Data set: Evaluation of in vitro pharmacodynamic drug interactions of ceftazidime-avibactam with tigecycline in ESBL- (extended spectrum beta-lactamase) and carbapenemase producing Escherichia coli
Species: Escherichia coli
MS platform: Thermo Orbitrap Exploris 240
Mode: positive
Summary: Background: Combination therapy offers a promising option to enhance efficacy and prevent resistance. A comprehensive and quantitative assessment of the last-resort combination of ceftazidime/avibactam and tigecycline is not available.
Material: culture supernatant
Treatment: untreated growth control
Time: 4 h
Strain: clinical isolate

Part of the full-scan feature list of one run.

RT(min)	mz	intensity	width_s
4.51	473.2964	3.0e6	21
4.51	392.2177	2.3e6	19
4.51	417.2162	2.1e6	17
4.51	508.2526	9.3e5	17
4.52	543.3858	6.6e5	10
4.52	277.1544	5.6e5	9
4.54	574.3997	2.8e6	10
4.54	158.0963	1.7e6	4
4.54	559.3805	1.3e6	14
4.54	221.0919	1.2e6	20
4.54	433.2440	8.4e5	17
4.54	591.3524	7.7e5	13
4.54	297.1264	6.5e5	16
4.55	201.1232	3.4e6	14
4.55	173.1283	3.3e6	16
4.55	214.0862	1.9e6	8
4.55	166.0802	8.9e5	13
4.57	423.2598	3.1e6	26
4.57	530.3541	2.0e6	17
4.57	663.4276	1.7e6	14
4.57	72.0806	1.7e6	12
4.57	474.2999	8.9e5	19
4.57	685.4091	6.5e5	17
4.57	620.3644	6.3e5	20
4.57	393.2209	5.8e5	16
4.58	264.1355	1.1e6	6
4.58	627.3780	6.7e5	10
4.61	287.1711	2.4e6	20
4.61	103.0541	2.1e6	6
4.61	134.1173	1.2e6	11
4.61	263.1226	8.0e5	7
4.61	130.0973	7.0e5	10
4.61	586.3074	6.6e5	18
4.61	429.2702	5.4e5	20
4.63	626.3748	2.3e6	11
4.63	296.1620	8.4e5	10
4.63	74.0599	7.4e5	68
4.63	354.2131	5.4e5	14
4.64	302.2070	2.0e6	16
4.64	589.3222	1.3e6	8
4.64	136.0756	1.3e6	9
4.64	334.1393	6.6e5	6
4.64	666.3331	6.3e5	10
4.64	547.3524	5.9e5	27
4.64	209.1282	5.2e5	18
4.66	311.1022	6.0e6	9
4.66	333.1207	7.5e5	9
4.66	136.0745	7.1e5	9
4.66	732.4279	6.3e5	11
4.67	523.3120	3.5e6	11
4.67	187.1439	3.3e6	15
4.67	557.2961	2.4e6	10
4.67	355.2029	7.4e5	18
4.67	566.2713	6.5e5	8
4.67	317.1467	6.2e5	11
4.67	735.4271	5.5e5	8
4.69	370.1735	6.3e6	16
4.69	546.3489	3.0e6	15
4.69	314.2070	2.5e6	31
4.69	564.3383	1.7e6	10
4.69	479.2970	1.4e6	39
4.69	207.0875	1.3e6	12
4.69	542.3540	1.2e6	16
4.69	471.2916	8.9e5	20
4.69	319.2052	7.2e5	16
4.69	511.2869	5.4e5	11
4.71	600.3228	1.1e6	24
4.71	523.2390	1.0e6	12
4.71	159.1127	6.5e5	12
4.72	354.1996	4.0e6	20
4.72	166.0822	3.1e6	6
4.74	263.1230	1.2e6	19
4.74	178.0860	8.7e5	15
4.75	264.1358	5.1e6	8
4.75	288.1484	2.8e6	10
4.75	167.0833	2.4e6	12
4.75	371.1767	1.3e6	10
4.75	355.2336	8.4e5	15
4.75	443.2494	6.3e5	13
4.77	491.2858	5.6e6	17
4.77	103.0541	4.3e6	14
4.77	263.1947	1.7e6	14
4.77	107.0490	1.1e6	12
4.77	150.0628	7.8e5	14
4.77	344.2540	5.4e5	11
4.77	118.0650	5.3e5	17
4.78	263.1263	2.9e6	15
4.78	576.3382	2.2e6	19
4.78	580.3331	2.0e6	31
4.78	263.1586	1.0e6	6
4.78	328.2227	8.2e5	25
4.80	126.1007	3.2e6	14
4.80	537.2548	2.5e6	17
4.80	166.1155	1.7e6	13
4.80	248.1107	1.1e6	13
4.80	171.1028	7.8e5	11
4.80	513.2677	6.9e5	7
4.80	387.0844	5.5e5	5
4.81	166.0896	4.3e6	12
4.81	285.1206	3.7e6	12
4.81	65.7851	2.2e6	17
4.81	190.0861	1.9e6	11
4.81	166.0577	1.4e6	14
4.81	612.3051	1.1e6	15
4.81	192.1017	1.1e6	12
4.81	166.0936	8.7e5	7
4.81	481.2651	8.4e5	12
4.81	121.0776	7.2e5	12
4.81	65.7845	6.9e5	17
4.83	264.1359	6.3e6	8
4.83	166.0820	4.2e6	8
4.83	131.0490	3.2e6	18
4.83	166.0921	1.9e6	16
4.83	228.4171	1.6e6	18
4.83	120.0778	1.2e6	8
4.83	547.2515	8.6e5	12
4.83	468.2810	8.2e5	14
4.83	302.0977	6.5e5	15
4.84	509.2389	1.3e6	11
4.84	245.1282	7.5e5	16
4.84	217.1333	6.5e5	11
4.86	247.1074	5.7e6	13
4.86	305.1735	2.7e6	13
4.86	166.0823	2.6e6	5
4.86	263.0795	1.8e6	18
4.86	158.0963	1.3e6	13
4.86	611.3577	8.9e5	21
4.88	408.2125	2.4e6	16
4.88	634.3071	1.2e6	20
4.88	214.0860	1.1e6	10
4.89	304.1648	1.3e6	12
4.91	263.1315	5.7e6	6
4.91	301.0945	3.9e6	15
4.91	610.3548	3.4e6	14
4.91	516.3385	2.4e6	17
4.92	288.1914	5.4e6	14
4.92	334.1756	2.2e6	24
4.92	72.0806	1.8e6	11
4.92	648.3106	8.4e5	10
4.92	352.1628	7.7e5	15
4.92	286.2120	6.4e5	20
4.92	556.2637	6.3e5	5
4.92	540.2891	5.6e5	9
4.94	197.1283	1.6e6	11
4.94	608.3645	6.6e5	14
4.95	257.1739	3.9e6	10
4.95	326.1473	2.7e6	13
4.95	310.1734	1.4e6	16
4.95	171.1125	9.6e5	7
4.97	503.2705	2.9e6	16
4.97	132.0798	1.6e6	4
4.97	409.2159	7.2e5	11
4.97	64.0445	6.0e5	6
4.97	408.1874	5.7e5	6
4.98	440.2134	8.4e5	20
4.98	378.2018	7.9e5	8
5.00	291.1335	1.5e6	11
5.00	626.3974	1.4e6	8
5.00	145.1334	1.2e6	7
5.00	256.1650	1.1e6	12
5.00	367.1049	9.7e5	6
5.00	373.2554	8.8e5	7
5.00	289.1948	7.8e5	14
5.00	371.2648	7.6e5	12
5.00	213.0768	7.4e5	6
5.00	319.1159	7.1e5	9
5.00	143.1177	6.9e5	11
5.00	515.3548	6.4e5	7
5.00	447.2021	5.8e5	10
5.00	599.3259	5.5e5	12
5.01	380.2175	2.8e6	10
5.01	557.2962	7.2e5	9
5.03	133.0987	3.7e6	13
5.03	132.1068	2.6e6	6
5.03	336.1914	2.0e6	11
5.03	492.2123	1.7e6	9
5.03	254.1723	9.2e5	10
5.03	374.1471	9.1e5	8
5.03	642.3481	7.4e5	10
5.03	293.1605	7.2e5	10
5.03	351.1311	5.4e5	7
5.03	563.3542	5.3e5	9
5.05	409.1843	2.9e6	15
5.05	195.1126	2.6e6	14
5.05	591.2801	1.7e6	7
5.05	598.3227	1.4e6	10
5.05	599.3752	9.6e5	17
5.05	388.1297	9.4e5	10
5.05	321.1554	9.1e5	22
5.06	255.1582	5.9e6	11
5.06	633.3594	2.4e6	14
5.06	725.3384	9.9e5	7
5.06	63.5406	8.2e5	11
5.06	186.1122	6.2e5	19
5.08	118.0861	2.2e6	80
5.08	393.2104	1.2e6	14
5.08	160.1079	1.1e6	9
5.08	564.3382	1.0e6	7
5.08	281.0986	8.8e5	10
5.09	624.3817	2.2e6	8
5.09	254.1677	2.1e6	11
5.09	230.1860	1.5e6	9
5.09	582.2945	1.1e6	11
5.09	132.0834	8.5e5	20
5.09	158.1173	7.4e5	55
5.09	254.2151	7.1e5	10
5.09	331.1557	6.2e5	10
5.09	410.1877	5.3e5	10
5.11	372.1761	1.5e6	26
5.12	254.1539	2.0e6	6
5.12	302.2070	1.4e6	13
5.12	330.2019	8.6e5	17
5.12	254.1071	6.2e5	6
5.12	664.4131	5.8e5	10
5.14	372.2318	1.9e6	17
5.14	390.1689	1.2e6	11
5.14	598.3913	5.3e5	11
5.15	371.2397	3.4e6	10
5.15	72.0806	2.7e6	9
5.15	397.2554	1.3e6	7
5.15	84.0806	5.9e5	7
5.17	120.0653	1.8e6	103
5.17	414.2342	5.3e5	21
5.18	69.0697	1.5e6	10
5.18	428.2499	1.2e6	13
5.18	458.2281	8.7e5	8
5.18	322.1757	8.6e5	10
5.18	117.1021	8.3e5	12
5.22	646.3912	2.0e6	7
5.22	277.1676	1.2e6	8
5.23	240.1453	3.2e6	7
5.23	259.1438	2.0e6	8
5.23	440.2499	1.5e6	10
5.23	181.0969	1.0e6	12
5.23	649.3907	9.9e5	10
5.23	579.2984	8.7e5	7
5.23	708.4277	7.8e5	15
5.25	686.4223	2.7e6	8
5.25	525.3024	1.7e6	21
5.25	84.0806	9.6e5	6
5.26	593.3648	3.7e6	9
5.26	69.0697	2.6e6	5
5.26	342.1454	2.3e6	8
5.26	548.3105	1.3e6	10
5.26	625.3366	9.6e5	7
5.28	358.1193	3.4e6	9
5.28	245.1316	1.8e6	10
5.28	639.3196	8.4e5	7
5.28	361.2159	6.6e5	13
5.28	635.3755	6.6e5	11
5.28	316.1863	6.4e5	20
5.28	458.2062	5.9e5	15
5.29	481.2651	4.7e6	8
5.29	534.2949	1.6e6	8
5.29	366.2021	1.4e6	10
5.29	256.0966	1.1e6	10
5.29	545.3107	7.0e5	8
5.29	519.2207	6.5e5	7
5.29	277.0848	5.8e5	14
5.29	192.1017	5.5e5	15
5.31	547.3265	1.7e6	10
5.31	637.3576	1.0e6	9
5.31	639.4066	5.3e5	8
5.33	513.2811	6.2e5	7
5.34	69.0697	3.5e6	4
5.34	144.1017	1.9e6	13
5.34	227.1389	1.4e6	25
5.36	382.2445	4.1e6	14
5.36	625.3909	9.9e5	11
5.36	412.1839	8.6e5	15
5.36	562.2897	8.5e5	10
5.36	497.2711	6.0e5	16
5.36	526.3060	5.8e5	15
5.36	588.3594	5.6e5	17
5.37	72.0806	4.4e6	15
5.37	213.1232	2.8e6	20
5.37	115.0864	2.0e6	12
5.37	424.2075	1.7e6	7
5.37	293.1128	8.7e5	8
5.37	356.2175	8.0e5	8
5.37	171.1490	5.9e5	11
5.39	534.3492	4.3e6	7
5.39	70.0650	3.1e6	7
5.39	610.3070	1.0e6	7
5.39	72.0794	7.3e5	22
5.39	396.2103	6.5e5	10
5.40	132.0653	7.7e5	84
5.40	664.4015	6.2e5	14
5.42	638.4225	3.5e6	9
5.42	178.0861	3.3e6	14
5.42	449.2155	2.4e6	20
5.42	691.4223	1.4e6	9
5.42	601.3909	1.3e6	8
5.42	132.1223	1.2e6	16
5.42	257.1605	1.1e6	7
5.42	433.2416	8.9e5	20
5.42	318.1892	6.8e5	7
5.42	728.4541	6.3e5	7
5.42	587.3753	5.6e5	10
5.43	211.1439	5.3e6	9
5.43	546.3489	3.9e6	12
5.43	209.1031	3.0e6	22
5.43	629.3858	2.1e6	7
5.43	182.0922	1.7e6	9
5.43	229.1675	1.6e6	7
5.43	300.1914	1.2e6	14
5.43	577.3370	1.0e6	7
5.43	319.1990	9.2e5	11
5.43	215.1326	7.9e5	18
5.43	618.3234	6.0e5	10
5.45	92.1101	4.1e6	16
5.45	673.3519	3.2e6	7
5.45	173.1283	2.6e6	13
5.45	87.0933	1.0e6	11
5.45	642.4176	9.3e5	5
5.45	288.1914	8.5e5	9
5.45	580.3332	6.5e5	15
5.45	695.3957	5.9e5	6
5.45	764.4284	5.7e5	14
5.47	657.3782	5.9e6	7
5.47	86.0980	2.0e6	6
5.47	228.4171	8.5e5	18
5.47	603.3702	7.4e5	8
5.47	86.0858	6.0e5	15
5.47	667.3681	6.0e5	11
5.47	169.1333	5.7e5	10
5.48	132.1050	3.3e6	7
5.48	116.0816	2.9e6	5
5.48	453.2105	2.9e6	8
5.48	313.1947	2.8e6	13
5.48	566.3210	1.7e6	7
5.48	437.2367	1.5e6	12
5.48	197.1282	1.3e6	19
5.48	634.3433	1.3e6	12
5.48	350.1471	1.0e6	7
5.48	457.2634	8.3e5	7
5.48	334.1734	5.6e5	11
5.50	164.0704	5.0e6	12
5.50	429.2703	2.5e6	24
5.50	384.1583	1.9e6	8
5.50	156.0420	1.5e6	27
5.50	275.2074	1.2e6	14
5.50	297.1554	6.7e5	13
5.50	596.3761	5.9e5	8
5.50	537.3386	5.8e5	10
5.51	612.3589	1.3e6	9
5.51	677.4069	1.1e6	9
5.53	233.1605	3.9e6	7
5.53	574.3438	5.9e5	8
5.54	120.0806	5.7e6	19
5.54	360.2125	5.2e6	11
5.54	119.0894	3.6e6	7
5.56	394.1969	1.8e6	8
5.56	640.4017	1.1e6	12
5.56	417.2609	5.9e5	17
5.56	118.0831	5.9e5	7
5.57	221.0918	1.5e6	10
5.57	585.3596	1.0e6	6
5.57	330.2020	7.8e5	7
5.59	209.1283	5.5e6	12
5.59	118.0878	2.2e6	4
5.59	227.1519	1.5e6	11
5.59	159.0762	8.5e5	7
5.59	322.1758	8.2e5	8
5.59	430.2738	5.3e5	26
5.60	212.1392	1.7e6	9
5.60	343.2336	1.3e6	10
5.60	669.3594	1.1e6	6
5.62	444.2124	5.8e6	7
5.62	575.3212	1.0e6	9
5.62	588.3018	1.0e6	10
5.62	295.1533	6.5e5	5
5.62	603.3492	5.8e5	9
5.62	274.1872	5.3e5	7
5.65	596.3393	1.8e6	12
5.65	589.3221	1.1e6	6
5.65	296.1622	7.9e5	5
5.67	133.1051	6.4e6	5
5.67	521.2598	8.5e5	6
5.67	344.1924	7.6e5	9
5.67	644.3313	7.4e5	6
5.68	257.1466	1.0e6	13
5.68	408.2125	6.1e5	18
5.70	140.0680	5.5e5	27
5.71	133.1050	5.1e6	4
5.71	119.0831	7.3e5	17
5.73	452.2497	2.8e6	8
5.73	255.1582	9.8e5	8
5.74	227.1024	4.4e6	14
5.74	488.3185	2.3e6	8
5.74	118.0889	1.8e6	9
5.74	454.2654	8.8e5	10
5.74	118.0684	6.3e5	12
5.74	372.2366	5.3e5	6
5.76	358.1606	1.0e6	14
5.77	216.1357	2.7e6	5
5.77	377.1849	2.1e6	7
5.79	70.0648	4.9e6	31
5.79	378.2019	3.1e6	29
5.79	74.0599	7.3e5	13
